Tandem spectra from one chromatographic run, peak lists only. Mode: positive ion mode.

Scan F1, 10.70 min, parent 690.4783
'551.501': 867
'550.490': 2720
'549.485': 10000
'548.475': 2529
'547.471': 5674
'418.992': 487
'325.274': 397
'311.259': 1450
'299.266': 703
'299.060': 379
'294.281': 374
'280.268': 1097
'268.268': 391
'251.241': 551
'237.226': 2048
'219.218': 522
'135.123': 508
'121.110': 464
'95.096': 516

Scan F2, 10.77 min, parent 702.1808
'563.499': 834
'562.489': 526
'561.486': 1686
'430.088': 429
'429.087': 1097
'415.036': 371
'373.092': 371
'371.101': 771
'361.030': 953
'360.030': 1058
'359.030': 3428
'358.073': 361
'357.069': 1471
'356.073': 3237
'355.071': 10000
'342.024': 637
'341.020': 1802
'303.022': 341
'301.061': 1049
'300.061': 1281
'299.063': 4287
'297.084': 609
'287.011': 356
'286.013': 538
'285.013': 3340
'283.051': 336
'282.057': 500
'281.054': 1609
'267.005': 1301
'226.051': 326
'225.047': 2147
'224.069': 806
'223.070': 2715
'207.040': 667
'195.006': 414
'149.051': 571

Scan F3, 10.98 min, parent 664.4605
'525.477': 748
'524.475': 3567
'523.472': 10000
'522.457': 444
'521.452': 756
'299.260': 1168
'268.266': 1758
'225.226': 372

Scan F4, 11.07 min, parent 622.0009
'558.015': 2674
'541.012': 1235
'540.006': 10000
'477.990': 3883
'475.990': 2513
'455.988': 2167
'415.975': 1244
'413.977': 2167
'393.970': 3791
'351.965': 1134
'331.956': 1734
'290.934': 1261
'289.947': 2234
'287.953': 1210
'267.947': 1083
'248.921': 1083

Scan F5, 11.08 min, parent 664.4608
'525.481': 882
'524.476': 3887
'523.471': 10000
'522.462': 393
'521.459': 480
'300.266': 359
'299.262': 1053
'268.267': 1514
'225.226': 435

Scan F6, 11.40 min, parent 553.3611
'551.375': 535
'315.183': 567
'314.187': 1826
'313.184': 10000
'312.174': 455
'263.204': 833

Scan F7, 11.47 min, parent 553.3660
'315.183': 504
'314.186': 1576
'313.184': 10000
'312.176': 520
'263.200': 548

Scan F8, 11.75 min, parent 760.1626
'429.087': 1666
'371.102': 1046
'360.029': 488
'359.031': 1781
'357.068': 1658
'356.072': 2827
'355.072': 10000
'342.021': 645
'341.017': 1099
'301.059': 870
'300.065': 1658
'299.064': 5063
'297.083': 414
'287.011': 407
'286.014': 482
'285.014': 2776
'283.044': 444
'282.056': 663
'281.056': 3555
'267.003': 1337
'226.052': 423
'225.048': 2476
'224.066': 793
'223.069': 4548
'207.040': 617

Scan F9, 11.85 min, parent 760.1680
'430.081': 515
'429.087': 930
'415.032': 452
'373.090': 629
'372.098': 626
'371.101': 1251
'361.027': 329
'360.027': 502
'359.030': 1501
'358.071': 339
'357.067': 1614
'356.071': 3369
'355.071': 10000
'341.016': 1133
'301.061': 693
'300.064': 1549
'299.064': 6206
'297.085': 636
'287.014': 383
'286.012': 621
'285.013': 3044
'282.054': 629
'281.054': 2957
'267.003': 1222
'227.038': 302
'226.048': 521
'225.048': 2747
'224.068': 1114
'223.068': 4939
'207.039': 1149
'167.062': 333
'149.050': 475

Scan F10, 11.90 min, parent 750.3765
'712.383': 1238
'711.380': 3816
'710.386': 3716
'709.380': 10000
'695.358': 335
'693.347': 734

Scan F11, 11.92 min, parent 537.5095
'300.316': 328
'299.309': 1007
'283.285': 2075
'282.282': 10000
'281.296': 1072

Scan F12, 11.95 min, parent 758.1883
'431.088': 531
'430.091': 931
'429.086': 2273
'417.035': 845
'416.034': 1616
'415.039': 4158
'361.026': 1367
'360.030': 2106
'359.031': 7280
'357.070': 1002
'356.071': 1703
'355.070': 6685
'344.980': 1454
'343.011': 903
'342.022': 669
'341.019': 3838
'326.968': 1028
'301.061': 1722
'300.065': 2668
'299.064': 10000
'285.016': 1478
'283.051': 765
'282.054': 1159
'281.054': 5396
'267.002': 1191
'240.100': 836
'239.099': 4333
'225.048': 3538
'223.073': 768
'222.094': 551
'221.089': 3403
'207.037': 983
'167.063': 1934
'150.050': 676
'149.053': 3186
'147.072': 1598

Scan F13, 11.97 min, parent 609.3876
'441.229': 10000
'369.206': 9135

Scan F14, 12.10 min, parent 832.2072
'429.087': 547
'418.995': 718
'417.042': 484
'416.040': 941
'415.036': 2159
'400.984': 540
'361.025': 463
'360.034': 498
'359.030': 1881
'357.070': 1348
'356.073': 1936
'355.071': 10000
'344.977': 645
'341.018': 833
'300.067': 941
'299.065': 5410
'286.013': 460
'285.014': 1094
'282.058': 498
'281.054': 2323
'267.005': 1003
'240.098': 508
'239.100': 2964
'225.050': 1633
'222.090': 634
'221.089': 2400
'207.037': 773
'167.062': 616
'149.053': 763
'147.074': 951

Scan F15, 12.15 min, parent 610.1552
'418.995': 1608
'416.037': 509
'415.037': 1062
'401.988': 568
'400.988': 1139
'357.069': 1860
'356.074': 2281
'355.073': 10000
'344.974': 743
'301.060': 560
'300.067': 1036
'299.064': 4597
'286.013': 663
'285.013': 3721
'282.055': 586
'281.055': 2029
'268.011': 813
'267.002': 2406
'240.102': 846
'239.099': 3369
'225.047': 626
'221.088': 1970
'167.059': 1245
'149.054': 645

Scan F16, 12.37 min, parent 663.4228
'608.394': 506
'607.386': 1592
'552.330': 1805
'551.326': 4873
'496.266': 2898
'495.263': 10000
'440.210': 959
'439.199': 2849
'384.144': 351
'383.140': 1694
'327.083': 648

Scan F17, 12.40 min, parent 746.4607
'664.451': 486
'663.447': 1476
'609.396': 434
'608.393': 2400
'607.388': 5737
'553.329': 428
'552.329': 3660
'551.326': 8691
'497.287': 411
'496.266': 2217
'495.261': 10000
'440.204': 970
'439.205': 2598
'383.138': 901

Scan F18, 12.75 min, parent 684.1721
'431.091': 506
'430.095': 684
'429.090': 2659
'418.996': 646
'400.989': 778
'362.028': 703
'361.027': 1589
'360.029': 2345
'359.032': 10000
'357.069': 597
'356.075': 2107
'355.074': 4639
'343.016': 944
'342.022': 2043
'341.021': 4536
'300.066': 597
'299.065': 2576
'286.015': 638
'285.012': 1937
'281.053': 1005
'267.003': 823
'240.105': 608
'239.100': 2542
'226.053': 710
'225.048': 2659
'223.072': 1155
'222.091': 718
'221.089': 2722
'207.040': 744
'167.062': 786
'149.055': 1295
'147.070': 536

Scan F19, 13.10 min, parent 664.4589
'525.476': 634
'524.475': 3325
'523.472': 10000
'521.455': 511
'299.262': 961
'268.267': 1175
'225.226': 406
'207.216': 339

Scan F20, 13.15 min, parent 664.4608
'525.480': 731
'524.475': 2751
'523.472': 10000
'521.457': 438
'299.262': 1107
'269.272': 435
'268.268': 978
'225.228': 342

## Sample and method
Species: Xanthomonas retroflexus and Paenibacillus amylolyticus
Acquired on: microTOF LC
Run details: extract: pooled methanol, butanol and ethyl acetate; treatment: co-culture interaction zone; medium: 50% tryptic soy agar; time: 48 h
Dataset: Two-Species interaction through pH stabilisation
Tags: Metabolomics, Bacteria
